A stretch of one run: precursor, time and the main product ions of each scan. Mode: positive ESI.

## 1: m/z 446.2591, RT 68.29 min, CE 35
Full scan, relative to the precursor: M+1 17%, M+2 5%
mz = [150.9881, 253.9581, 254.9049, 299.3286, 300.2685, 300.9873, 311.3024, 320.9733, 322.0159, 336.3636, 359.0475, 361.2034, 362.9539, 367.3210, 389.1342, 401.1108, 410.9677, 411.8271, 424.3458, 429.3070, 430.0095, 431.0556]
intensity = [3, 5, 4, 3, 2, 2, 31, 49, 100, 2, 3, 4, 2, 3, 2, 5, 19, 19, 2, 65, 23, 2]

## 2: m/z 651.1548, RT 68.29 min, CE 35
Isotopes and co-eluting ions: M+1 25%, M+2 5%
mz = [271.0284, 272.1297, 403.3534, 404.2009, 434.0327, 476.1272, 502.1835, 519.1525, 520.2145, 565.2491, 566.1631]
intensity = [82, 88, 2, 3, 8, 4, 2, 27, 100, 4, 4]

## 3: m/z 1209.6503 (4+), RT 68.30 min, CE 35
mz = [491.6466, 824.3951, 829.3259, 1029.7897, 1055.7910, 1165.0593, 1165.8940, 1191.1440, 1249.1818, 1254.9065, 1359.7062, 1393.1522, 1426.9618, 1432.0308, 1470.4574, 1475.5765, 1531.8585, 1567.3033, 1793.6044]
intensity = [27, 22, 17, 15, 20, 13, 37, 16, 100, 25, 30, 10, 68, 48, 78, 40, 26, 20, 44]

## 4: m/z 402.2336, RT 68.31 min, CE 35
mz = [119.0827, 150.8961, 190.9390, 228.8188, 249.2484, 258.7524, 294.9412, 306.2525, 317.2447, 321.1390, 322.7911, 335.0617, 339.2204, 346.2082, 366.3539, 367.0411, 371.3934, 372.1328, 375.2934, 384.0620, 385.0450, 386.0896]
intensity = [8, 15, 11, 9, 14, 9, 9, 9, 9, 17, 40, 8, 12, 16, 14, 12, 19, 12, 8, 81, 100, 12]

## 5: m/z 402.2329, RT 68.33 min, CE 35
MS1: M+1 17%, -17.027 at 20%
mz = [140.8645, 151.0801, 176.1163, 188.8837, 216.9906, 244.8738, 269.2764, 272.2191, 283.2112, 284.2250, 292.2082, 315.9408, 325.2670, 328.2216, 356.4333, 358.1075, 361.0306, 371.2075, 375.0415, 383.4124, 384.4259, 385.1620]
intensity = [15, 9, 9, 15, 12, 9, 20, 28, 11, 19, 20, 13, 10, 15, 11, 54, 14, 27, 12, 22, 100, 45]

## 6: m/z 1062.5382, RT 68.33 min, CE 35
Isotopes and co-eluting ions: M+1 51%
mz = [900.3317, 1008.3623, 1026.2914, 1044.4147]
intensity = [4, 4, 31, 100]

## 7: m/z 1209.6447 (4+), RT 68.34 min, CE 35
mz = [658.1161, 918.7961, 949.1118, 953.2417, 1047.2010, 1077.5277, 1102.4792, 1120.7361, 1125.4559, 1163.4110, 1254.9397, 1261.3364, 1262.8613, 1280.5269, 1293.4871, 1348.3959, 1360.3633, 1393.7323, 1427.3652, 1475.7758, 1583.8824, 1950.3190]
intensity = [6, 6, 14, 6, 10, 12, 6, 4, 5, 13, 16, 18, 4, 7, 8, 5, 9, 7, 29, 100, 10, 12]

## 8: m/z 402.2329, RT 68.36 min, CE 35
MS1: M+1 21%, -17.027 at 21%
mz = [142.9153, 181.1424, 191.1814, 204.1093, 205.2506, 215.1277, 253.2238, 270.1685, 271.3002, 284.1628, 294.8616, 301.1758, 304.1323, 313.0246, 342.3044, 343.2497, 347.0694, 353.1407, 366.8223, 371.0819, 384.2343, 385.1586]
intensity = [11, 8, 11, 16, 14, 15, 8, 8, 11, 17, 8, 9, 11, 13, 19, 30, 10, 13, 49, 17, 100, 82]

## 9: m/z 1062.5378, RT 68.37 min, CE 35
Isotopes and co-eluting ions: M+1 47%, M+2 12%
mz = [864.3047, 900.4727, 1008.4716, 1026.4553, 1044.3475]
intensity = [3, 3, 3, 35, 100]

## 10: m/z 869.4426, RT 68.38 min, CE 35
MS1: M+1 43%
mz = [586.4532, 618.4508, 689.4076, 707.2756, 749.2165, 815.4352, 833.3759, 851.4415]
intensity = [7, 16, 11, 100, 4, 5, 4, 2]

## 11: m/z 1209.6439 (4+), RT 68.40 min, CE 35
mz = [577.1427, 653.8470, 760.9999, 884.4266, 1047.0807, 1121.2502, 1127.9911, 1191.2112, 1214.0339, 1250.4392, 1261.0878, 1355.6543, 1356.4154, 1366.7476, 1392.9877, 1420.7284, 1426.8882, 1450.6293, 1469.6331, 1475.7246, 1479.8455, 1890.6527]
intensity = [8, 11, 7, 10, 24, 12, 14, 16, 5, 23, 22, 23, 12, 6, 15, 19, 21, 6, 16, 100, 12, 11]

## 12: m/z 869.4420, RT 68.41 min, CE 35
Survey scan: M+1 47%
mz = [586.3979, 618.3911, 689.3135, 707.3430, 731.4001, 815.4680, 833.4299, 851.3299]
intensity = [4, 16, 12, 100, 3, 5, 4, 3]

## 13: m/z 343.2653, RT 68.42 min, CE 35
mz = [325.2515]
intensity = [100]

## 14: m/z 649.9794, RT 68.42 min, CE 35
mz = [271.0857, 272.1821, 298.3167, 315.2971, 327.1620, 371.1492, 383.2627, 391.2424, 475.4095, 480.5306, 488.4505, 515.4411, 517.2079, 521.2558, 577.9792, 587.7463, 588.9398, 604.4890, 617.4859, 619.4571, 631.3340, 632.4803]
intensity = [33, 23, 20, 13, 23, 31, 31, 14, 24, 14, 100, 21, 16, 28, 15, 21, 13, 13, 23, 13, 69, 14]

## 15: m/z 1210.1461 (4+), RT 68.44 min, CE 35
mz = [599.5221, 627.3824, 708.2186, 812.0311, 958.9562, 1102.9336, 1111.7986, 1147.4641, 1163.5121, 1168.4768, 1223.1504, 1255.4033, 1261.1268, 1264.7175, 1269.5687, 1355.2394, 1393.4753, 1427.1954, 1470.0634, 1475.8363, 1477.2225, 1765.4255]
intensity = [12, 12, 10, 14, 25, 36, 28, 10, 22, 17, 16, 54, 100, 12, 15, 27, 37, 40, 40, 96, 38, 14]

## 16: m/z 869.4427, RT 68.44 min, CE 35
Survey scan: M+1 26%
mz = [586.3436, 618.3570, 672.5245, 689.4173, 707.3998, 731.3360, 815.4023, 833.2564, 851.4069]
intensity = [5, 16, 2, 12, 100, 3, 5, 6, 3]

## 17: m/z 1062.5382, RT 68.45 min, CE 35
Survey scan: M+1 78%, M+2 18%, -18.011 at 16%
mz = [655.0223, 739.5255, 793.7292, 898.2296, 1009.5801, 1026.8547, 1027.5432, 1045.2389, 1046.0471]
intensity = [2, 4, 3, 3, 3, 14, 30, 100, 2]

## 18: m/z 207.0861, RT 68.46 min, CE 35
mz = [68.9450, 82.8997, 85.0082, 89.0011, 106.9866, 110.9716, 119.0408, 122.9103, 128.9762, 133.0614, 145.1014, 146.8721, 149.1000, 151.0157, 160.9419, 164.9407, 174.9903, 176.0171, 177.0960, 179.0760, 189.0136, 192.1597]
intensity = [5, 3, 2, 14, 3, 6, 3, 2, 22, 35, 22, 18, 8, 76, 6, 6, 3, 12, 24, 6, 100, 4]

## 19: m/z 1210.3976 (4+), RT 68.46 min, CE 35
mz = [557.6105, 644.9547, 1038.7819, 1056.1385, 1163.2909, 1171.5153, 1255.4065, 1261.4683, 1293.4264, 1324.6471, 1393.6117, 1415.3929, 1427.0548, 1463.8092, 1470.0319, 1471.5653, 1476.1658, 1476.8896, 1487.4977, 1713.6721, 1738.6329, 1981.4066]
intensity = [6, 8, 6, 7, 26, 7, 7, 25, 7, 7, 31, 6, 6, 23, 44, 7, 100, 10, 14, 10, 8, 6]

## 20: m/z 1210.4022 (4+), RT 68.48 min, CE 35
mz = [1045.1105, 1102.9458, 1130.0659, 1162.9363, 1191.9585, 1192.6948, 1222.9551, 1261.3274, 1290.5334, 1332.1240, 1349.9611, 1393.7679, 1427.4615, 1457.6644, 1470.3893, 1471.5331, 1476.3710, 1477.0289, 1479.2965, 1487.4303, 1599.9205, 1619.0618]
intensity = [17, 16, 15, 9, 19, 11, 10, 17, 12, 10, 23, 19, 10, 17, 27, 11, 100, 20, 10, 11, 8, 8]

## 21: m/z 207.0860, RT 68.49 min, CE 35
mz = [68.8969, 83.0296, 88.9611, 107.0015, 110.9367, 122.9651, 128.9446, 132.9653, 145.0803, 146.9394, 148.9477, 151.0558, 160.9709, 162.8352, 165.0206, 174.9306, 176.0393, 177.1371, 179.0069, 188.9595, 190.9529]
intensity = [5, 3, 12, 3, 8, 2, 24, 37, 23, 23, 8, 73, 6, 3, 3, 3, 12, 16, 8, 100, 3]

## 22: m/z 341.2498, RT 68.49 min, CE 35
mz = [121.0444, 135.0647, 147.0572, 149.1157, 247.1395, 283.2745, 305.1446, 323.2654]
intensity = [4, 4, 3, 3, 6, 3, 2, 100]

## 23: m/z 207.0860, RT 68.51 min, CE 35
mz = [68.9703, 86.9216, 88.9260, 106.9797, 110.9382, 128.8902, 133.0132, 145.0876, 146.8291, 148.9968, 151.0037, 161.0572, 163.0382, 165.0070, 175.0771, 176.0566, 177.0117, 179.1218, 189.0929, 190.1692, 191.0467, 191.9924]
intensity = [6, 2, 14, 3, 8, 28, 42, 24, 19, 6, 88, 5, 3, 4, 4, 14, 16, 7, 100, 2, 4, 5]

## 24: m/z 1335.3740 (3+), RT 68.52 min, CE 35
mz = [624.2043, 742.3614, 771.0026, 1035.9901, 1127.3375, 1167.4401, 1173.9131, 1248.3387, 1266.3884, 1291.8837, 1319.0906, 1369.1827, 1369.7910, 1370.4387, 1418.6851, 1419.3615, 1475.2887, 1616.6915, 1617.4023, 1630.3002, 1747.6268, 1992.7810]
intensity = [14, 10, 9, 20, 16, 13, 8, 9, 30, 11, 7, 77, 15, 8, 43, 10, 100, 78, 11, 7, 8, 6]

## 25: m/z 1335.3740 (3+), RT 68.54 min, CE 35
mz = [492.0218, 623.9403, 771.0948, 772.1838, 1036.1663, 1037.1469, 1167.2183, 1186.6833, 1215.1613, 1248.4706, 1266.3940, 1267.3441, 1369.5441, 1370.6720, 1418.9653, 1419.9811, 1475.5010, 1476.1901, 1524.9459, 1617.2183, 1690.9926, 1739.5135]
intensity = [4, 3, 5, 5, 40, 6, 10, 6, 5, 9, 9, 5, 53, 6, 38, 4, 100, 8, 3, 48, 6, 4]

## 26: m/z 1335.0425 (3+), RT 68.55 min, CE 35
mz = [472.8823, 491.1578, 624.0269, 771.2025, 1002.5149, 1036.1080, 1036.8806, 1039.4203, 1054.4858, 1127.4712, 1149.2545, 1167.2823, 1248.5825, 1266.5527, 1289.6908, 1369.0968, 1418.7736, 1419.3927, 1475.1783, 1475.8954, 1608.9410, 1616.9033]
intensity = [4, 9, 9, 7, 8, 24, 4, 6, 6, 4, 8, 12, 12, 5, 4, 33, 62, 8, 100, 22, 4, 95]

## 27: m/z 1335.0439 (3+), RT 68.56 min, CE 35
mz = [606.2785, 624.3969, 771.1255, 771.9833, 1006.6448, 1036.2607, 1037.2157, 1054.3145, 1167.0781, 1168.0098, 1215.0054, 1266.2798, 1267.1294, 1369.0211, 1369.7554, 1370.6892, 1418.6990, 1419.4196, 1475.6069, 1476.4550, 1617.0681, 1618.0114]
intensity = [4, 3, 9, 4, 4, 13, 7, 5, 6, 3, 4, 9, 7, 16, 30, 3, 11, 12, 100, 5, 76, 3]

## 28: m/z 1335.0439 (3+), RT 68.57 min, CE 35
mz = [644.8641, 817.1013, 868.2369, 1136.2679, 1173.0583, 1214.5105, 1264.2737, 1266.8583, 1300.6643, 1317.6163, 1369.3135, 1418.8201, 1475.1028, 1559.9865, 1575.7009, 1617.0526]
intensity = [29, 9, 12, 16, 6, 26, 18, 7, 16, 12, 9, 29, 100, 43, 33, 8]

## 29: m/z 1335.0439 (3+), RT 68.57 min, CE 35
mz = [770.9714, 771.7208, 1036.1621, 1037.1611, 1127.8032, 1167.2987, 1186.9727, 1215.6780, 1266.2472, 1267.2219, 1317.5109, 1369.2815, 1369.9149, 1418.9171, 1419.6984, 1475.6309, 1476.2854, 1477.2374, 1525.4276, 1617.2070, 1617.8557, 1748.5900]
intensity = [31, 13, 22, 16, 7, 15, 7, 13, 16, 17, 7, 14, 64, 29, 32, 79, 100, 6, 7, 69, 47, 15]

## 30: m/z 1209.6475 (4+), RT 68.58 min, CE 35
mz = [838.0308, 1029.3237, 1054.6315, 1126.0453, 1162.9270, 1191.6509, 1253.8706, 1261.2068, 1262.3519, 1355.5092, 1384.3239, 1393.2272, 1394.9454, 1427.0319, 1463.9518, 1469.8196, 1470.4445, 1475.8871, 1476.5189, 1516.1708, 1567.1611, 1817.6420]
intensity = [14, 13, 17, 17, 17, 16, 36, 77, 56, 57, 17, 100, 12, 36, 55, 41, 17, 57, 59, 17, 19, 12]

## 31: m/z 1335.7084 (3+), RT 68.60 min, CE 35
mz = [623.7906, 771.0768, 919.5815, 1035.9047, 1080.0419, 1129.8141, 1166.7657, 1167.3915, 1186.2075, 1214.6249, 1266.4364, 1369.1919, 1418.3612, 1418.9912, 1475.2183, 1476.1128, 1477.8014, 1575.1672, 1616.8311, 1617.7372, 1641.2435, 1747.8595]
intensity = [6, 20, 4, 8, 3, 4, 4, 8, 7, 5, 14, 24, 8, 39, 100, 9, 5, 8, 47, 4, 3, 12]

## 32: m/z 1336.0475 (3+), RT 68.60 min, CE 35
mz = [491.2239, 770.8540, 772.1572, 1036.1544, 1037.2715, 1054.1514, 1127.6283, 1167.2441, 1214.8474, 1266.1028, 1267.2603, 1289.2375, 1369.5267, 1419.0087, 1475.5424, 1476.4353, 1525.3597, 1575.2449, 1617.1570, 1690.7614, 1748.1168, 1844.3704]
intensity = [3, 10, 5, 30, 4, 3, 5, 11, 10, 13, 3, 4, 57, 49, 100, 4, 6, 3, 66, 3, 4, 2]

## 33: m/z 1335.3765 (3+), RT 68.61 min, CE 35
mz = [767.9008, 996.4939, 1078.1742, 1154.3591, 1214.7148, 1277.0845, 1305.1301, 1369.2806, 1418.7037, 1476.2494, 1608.2677, 1616.6796, 1618.4841, 1690.7419]
intensity = [61, 21, 56, 15, 28, 20, 11, 14, 36, 35, 25, 100, 43, 51]

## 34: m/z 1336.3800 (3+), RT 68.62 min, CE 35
mz = [624.0010, 771.0168, 772.0676, 1006.9817, 1036.3878, 1037.2788, 1080.7292, 1127.7933, 1167.2500, 1214.7952, 1266.3396, 1267.4274, 1369.4368, 1370.0994, 1418.7228, 1419.4884, 1475.5695, 1476.3086, 1576.0352, 1608.7499, 1617.1387, 1617.8428]
intensity = [11, 20, 13, 11, 24, 8, 10, 13, 20, 14, 16, 11, 34, 41, 8, 67, 100, 99, 7, 8, 59, 83]

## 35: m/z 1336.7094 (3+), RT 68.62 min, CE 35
mz = [771.0524, 1036.0408, 1036.9310, 1128.4415, 1166.8655, 1168.4397, 1248.5974, 1265.7758, 1268.2296, 1369.8549, 1370.6130, 1419.4166, 1420.1973, 1476.0267, 1476.6910, 1478.4467, 1569.9601, 1617.5757, 1618.4099, 1619.4189, 1633.0089, 1691.3436]
intensity = [9, 16, 26, 19, 9, 15, 10, 14, 9, 29, 45, 76, 17, 100, 55, 10, 10, 71, 64, 9, 8, 9]

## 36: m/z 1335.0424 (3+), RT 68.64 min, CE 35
mz = [445.4025, 588.4694, 791.4580, 872.6405, 929.4139, 1115.4355, 1141.2322, 1167.6898, 1172.1803, 1291.3140, 1369.3137, 1372.0852, 1418.7406, 1475.2931, 1524.8459, 1616.4862]
intensity = [27, 51, 27, 43, 16, 69, 33, 25, 44, 67, 100, 17, 25, 83, 48, 21]

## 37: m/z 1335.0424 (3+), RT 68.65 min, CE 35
mz = [624.2878, 771.0507, 1035.9530, 1037.1248, 1055.1404, 1127.8459, 1167.5229, 1168.7778, 1214.7800, 1215.6528, 1265.6891, 1266.3240, 1267.4302, 1369.3179, 1370.1697, 1418.9841, 1419.8287, 1475.9198, 1477.5223, 1569.0934, 1608.7589, 1617.4767]
intensity = [3, 13, 11, 7, 4, 4, 7, 3, 8, 4, 4, 2, 8, 20, 23, 28, 19, 100, 4, 3, 4, 61]

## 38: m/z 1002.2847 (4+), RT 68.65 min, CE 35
mz = [692.4060, 771.4009, 779.1334, 817.3209, 838.5072, 839.4172, 840.2393, 848.4263, 864.7219, 913.5322, 914.3308, 946.7762, 1078.3450, 1079.0454, 1080.2292, 1127.4646, 1129.9331, 1165.6429, 1167.1963, 1214.8409, 1369.5648, 1370.1925]
intensity = [11, 13, 10, 10, 16, 48, 29, 26, 13, 24, 12, 11, 15, 24, 36, 10, 31, 17, 17, 100, 13, 20]

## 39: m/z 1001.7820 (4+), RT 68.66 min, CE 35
mz = [292.4411, 302.0810, 471.3666, 482.2260, 692.1353, 710.3962, 751.1415, 774.9238, 816.2275, 838.8652, 839.5265, 864.4978, 915.3274, 926.7062, 983.2301, 1054.3335, 1078.1006, 1080.0907, 1165.2997, 1214.2010, 1215.5917, 1369.4708]
intensity = [15, 11, 16, 10, 45, 21, 32, 13, 16, 89, 100, 17, 18, 11, 19, 12, 17, 66, 10, 12, 10, 19]

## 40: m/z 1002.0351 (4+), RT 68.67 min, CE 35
mz = [606.2484, 771.2241, 772.2474, 791.1500, 794.1211, 821.5117, 839.4365, 854.5566, 913.2313, 1078.3259, 1079.6250, 1080.2947, 1127.3027, 1128.1378, 1129.3218, 1165.7402, 1167.0094, 1169.1573, 1186.2166, 1214.7812, 1248.4463, 1369.2113]
intensity = [10, 17, 13, 12, 14, 44, 100, 11, 17, 61, 11, 34, 25, 17, 11, 69, 24, 13, 15, 22, 12, 21]

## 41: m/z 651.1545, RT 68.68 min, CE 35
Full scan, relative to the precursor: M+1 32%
mz = [271.1077, 432.9946, 475.0574, 519.0847, 564.9767]
intensity = [100, 5, 3, 65, 5]

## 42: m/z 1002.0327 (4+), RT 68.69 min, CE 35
mz = [692.4318, 729.6836, 746.5628, 751.6686, 771.1708, 779.3710, 805.1799, 839.3741, 864.3958, 913.5742, 921.4515, 925.8616, 975.7289, 1077.9956, 1078.6963, 1080.0813, 1129.7620, 1165.8223, 1185.7542, 1214.5425, 1215.3452, 1266.4922]
intensity = [31, 15, 12, 14, 19, 23, 14, 100, 28, 31, 17, 13, 20, 19, 63, 58, 36, 12, 21, 49, 15, 14]

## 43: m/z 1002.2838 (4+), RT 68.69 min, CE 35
mz = [624.0377, 639.3396, 692.4005, 759.2739, 838.0312, 838.8468, 839.4873, 864.6633, 914.2522, 922.8967, 984.2722, 1078.6525, 1080.3938, 1130.1025, 1166.0090, 1186.7338, 1214.8652, 1215.7229, 1216.8182, 1369.1942, 1370.2856, 1625.1702]
intensity = [15, 17, 22, 19, 30, 23, 55, 55, 30, 12, 43, 100, 69, 56, 27, 28, 84, 12, 17, 19, 17, 14]

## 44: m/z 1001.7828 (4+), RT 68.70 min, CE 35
mz = [480.2801, 489.6316, 515.4024, 637.3317, 764.2437, 830.5056, 838.3783, 839.3718, 872.9352, 935.1036, 957.9872, 971.6078, 983.1002, 1068.5256, 1074.5771, 1078.0647, 1080.1660, 1129.4370, 1214.3951, 1215.5479, 1248.4368, 1369.0946]
intensity = [13, 9, 12, 9, 8, 12, 10, 100, 25, 10, 8, 11, 23, 8, 11, 9, 32, 10, 9, 14, 8, 11]

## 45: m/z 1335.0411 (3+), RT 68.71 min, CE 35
mz = [770.7140, 771.5071, 937.3845, 1036.1161, 1037.0729, 1080.1506, 1127.9924, 1167.3892, 1186.6251, 1249.0649, 1267.0442, 1268.2932, 1370.2673, 1419.6707, 1420.6469, 1475.9562, 1476.6965, 1477.4398, 1608.9865, 1617.4161, 1618.2966, 1749.0135]
intensity = [17, 9, 6, 40, 9, 7, 10, 13, 6, 8, 14, 10, 100, 76, 15, 100, 64, 11, 14, 46, 61, 14]

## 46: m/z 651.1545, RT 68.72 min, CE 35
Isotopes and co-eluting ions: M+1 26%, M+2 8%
mz = [271.0533, 433.1575, 475.1901, 519.1483, 564.9683]
intensity = [100, 5, 5, 60, 6]

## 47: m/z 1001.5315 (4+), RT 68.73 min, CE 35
mz = [407.1778, 601.5344, 624.5677, 753.1748, 763.6837, 791.4706, 838.2875, 839.3473, 872.5236, 914.4216, 925.2510, 957.2920, 1067.3920, 1078.5870, 1079.9703, 1080.5774, 1186.7805, 1214.4214, 1215.1414, 1259.9799, 1405.6976, 1641.7756]
intensity = [31, 14, 47, 22, 19, 14, 22, 75, 16, 57, 18, 23, 21, 43, 100, 63, 45, 45, 15, 27, 20, 14]

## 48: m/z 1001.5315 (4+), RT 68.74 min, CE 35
mz = [514.5058, 624.4130, 625.0697, 779.8062, 830.9904, 839.2976, 840.2263, 854.5325, 913.5262, 922.7401, 984.2478, 1074.7886, 1078.5386, 1080.0823, 1080.9784, 1127.6595, 1128.2649, 1130.0227, 1166.0565, 1214.8145, 1369.6949, 1370.3204]
intensity = [17, 22, 17, 17, 17, 53, 19, 19, 39, 18, 28, 47, 25, 77, 36, 48, 18, 32, 100, 92, 33, 22]

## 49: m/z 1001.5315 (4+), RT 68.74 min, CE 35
mz = [309.0529, 429.0045, 459.3637, 596.3066, 671.1227, 709.7456, 710.5683, 791.0984, 793.6987, 824.7729, 839.4434, 872.3885, 914.0502, 954.7848, 975.3914, 984.4657, 1078.0826, 1080.0273, 1126.7878, 1129.6333, 1165.5725, 1369.4813]
intensity = [15, 16, 21, 14, 20, 24, 17, 49, 27, 28, 100, 32, 76, 27, 19, 15, 26, 25, 33, 16, 72, 26]

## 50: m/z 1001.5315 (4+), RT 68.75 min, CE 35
mz = [692.5997, 771.1182, 792.6732, 840.4641, 913.5631, 936.7429, 984.1993, 1035.7151, 1036.5552, 1078.4585, 1079.6891, 1080.5520, 1127.7521, 1130.0496, 1130.9785, 1167.0054, 1186.2034, 1214.8864, 1264.4532, 1369.9945, 1370.9315, 1419.9407]
intensity = [31, 24, 30, 39, 47, 27, 67, 40, 29, 38, 34, 29, 71, 53, 23, 65, 26, 100, 33, 63, 40, 28]

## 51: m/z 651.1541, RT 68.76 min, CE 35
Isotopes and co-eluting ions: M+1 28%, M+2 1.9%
mz = [271.0659, 433.1600, 475.2289, 519.1007, 565.0747]
intensity = [100, 5, 3, 59, 5]

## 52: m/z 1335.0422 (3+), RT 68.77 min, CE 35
mz = [624.2496, 743.5677, 771.1271, 1036.1415, 1038.5033, 1081.0232, 1128.0540, 1266.3734, 1269.2291, 1320.8835, 1369.6260, 1370.5070, 1410.6265, 1419.0475, 1419.6605, 1420.2843, 1475.7368, 1476.5155, 1617.6776, 1618.3660, 1691.6621, 1714.2565]
intensity = [5, 6, 16, 11, 9, 5, 12, 5, 5, 6, 30, 25, 7, 6, 14, 11, 14, 100, 31, 36, 5, 8]

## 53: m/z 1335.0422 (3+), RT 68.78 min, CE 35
mz = [857.6232, 1010.5614, 1154.9862, 1172.8733, 1182.4569, 1290.2539, 1310.1892, 1314.0507, 1316.3544, 1317.2119, 1431.7922, 1608.1248, 1617.1293, 1643.5895, 1846.1062]
intensity = [14, 80, 47, 19, 31, 15, 78, 50, 31, 21, 39, 100, 56, 47, 34]

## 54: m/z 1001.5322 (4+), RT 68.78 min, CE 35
mz = [553.1815, 624.1970, 822.5784, 825.2118, 840.2313, 865.4054, 914.2971, 1075.0999, 1078.2732, 1079.0332, 1080.1560, 1080.9542, 1121.4816, 1127.8782, 1129.8158, 1130.6129, 1166.1351, 1167.3567, 1209.3053, 1215.1421, 1215.9607, 1370.1080]
intensity = [10, 28, 10, 10, 45, 18, 24, 11, 15, 26, 27, 24, 12, 100, 71, 10, 94, 20, 17, 53, 26, 44]

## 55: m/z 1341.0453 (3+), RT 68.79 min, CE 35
mz = [809.1119, 861.2861, 887.3538, 1015.1787, 1167.3113, 1223.0438, 1279.4189, 1296.0916, 1419.7543, 1426.5128, 1624.8402, 1779.4335, 1955.5789]
intensity = [20, 34, 21, 83, 17, 22, 27, 12, 31, 100, 25, 53, 42]

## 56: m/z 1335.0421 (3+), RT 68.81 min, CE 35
mz = [475.5873, 1008.1420, 1127.4343, 1193.0864, 1214.8596, 1287.0703, 1489.3873, 1617.0480]
intensity = [65, 49, 100, 46, 62, 44, 85, 44]

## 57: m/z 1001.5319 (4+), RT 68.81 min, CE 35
mz = [624.2993, 693.4246, 771.1141, 779.5372, 840.0658, 872.9310, 984.6030, 1007.5698, 1074.9197, 1078.3550, 1079.0685, 1080.1191, 1081.0392, 1127.9069, 1130.2207, 1166.0685, 1186.1006, 1214.8582, 1215.5988, 1268.2744, 1369.6827, 1419.7593]
intensity = [27, 17, 30, 12, 26, 17, 12, 15, 29, 27, 29, 66, 56, 16, 44, 100, 15, 32, 27, 16, 35, 18]

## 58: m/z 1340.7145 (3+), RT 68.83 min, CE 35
mz = [1037.0863, 1087.9897, 1222.5613, 1245.2119, 1483.4038, 1623.8063, 1624.9795, 1730.8938, 1882.0232]
intensity = [26, 47, 86, 100, 52, 61, 9, 82, 34]

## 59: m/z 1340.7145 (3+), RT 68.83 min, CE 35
mz = [772.0629, 773.1252, 823.0316, 1088.0518, 1161.8492, 1169.3844, 1282.6169, 1370.2401, 1378.2769, 1427.0925, 1428.3468, 1617.4764, 1625.1332, 1813.8153, 1846.1068]
intensity = [9, 10, 25, 29, 25, 13, 19, 51, 22, 67, 13, 26, 100, 21, 17]

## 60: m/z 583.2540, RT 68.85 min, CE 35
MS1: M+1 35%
mz = [209.1489, 269.1451, 297.1434, 299.1443, 539.3337, 565.2742, 566.3197]
intensity = [2, 6, 100, 11, 5, 22, 5]

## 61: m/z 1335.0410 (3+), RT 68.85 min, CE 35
mz = [588.9740, 1116.2019, 1172.3621, 1316.8280, 1457.6942, 1616.8461]
intensity = [28, 77, 33, 20, 100, 17]

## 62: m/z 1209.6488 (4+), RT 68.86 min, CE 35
mz = [808.1091, 813.5977, 1048.6450, 1054.7144, 1055.4377, 1108.3119, 1163.6245, 1230.8223, 1256.5830, 1330.5730, 1355.7928, 1357.7659, 1426.9406, 1427.7498, 1448.5649, 1464.0558, 1476.0386, 1477.6044, 1601.7465, 1682.8820, 1700.8507, 1823.5656]
intensity = [13, 8, 10, 10, 13, 15, 8, 11, 9, 10, 33, 7, 20, 7, 15, 25, 100, 10, 11, 8, 7, 10]

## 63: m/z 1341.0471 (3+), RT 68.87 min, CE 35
mz = [621.8859, 998.7036, 1049.5186, 1178.3440, 1183.2234, 1194.6433, 1381.7075, 1419.2692, 1475.7618, 1624.5620, 1632.8883]
intensity = [9, 5, 20, 15, 5, 14, 10, 17, 100, 45, 18]

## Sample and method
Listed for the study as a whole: Petroselinum crispum, blank sample
Instrument: LTQ-FT (Thermo Fisher Scientific)
Sample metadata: organism: Petroselinum crispum; tissue: shoot; treatment: greenhouse grown
Study: LC-MS analysis of parsley
Repository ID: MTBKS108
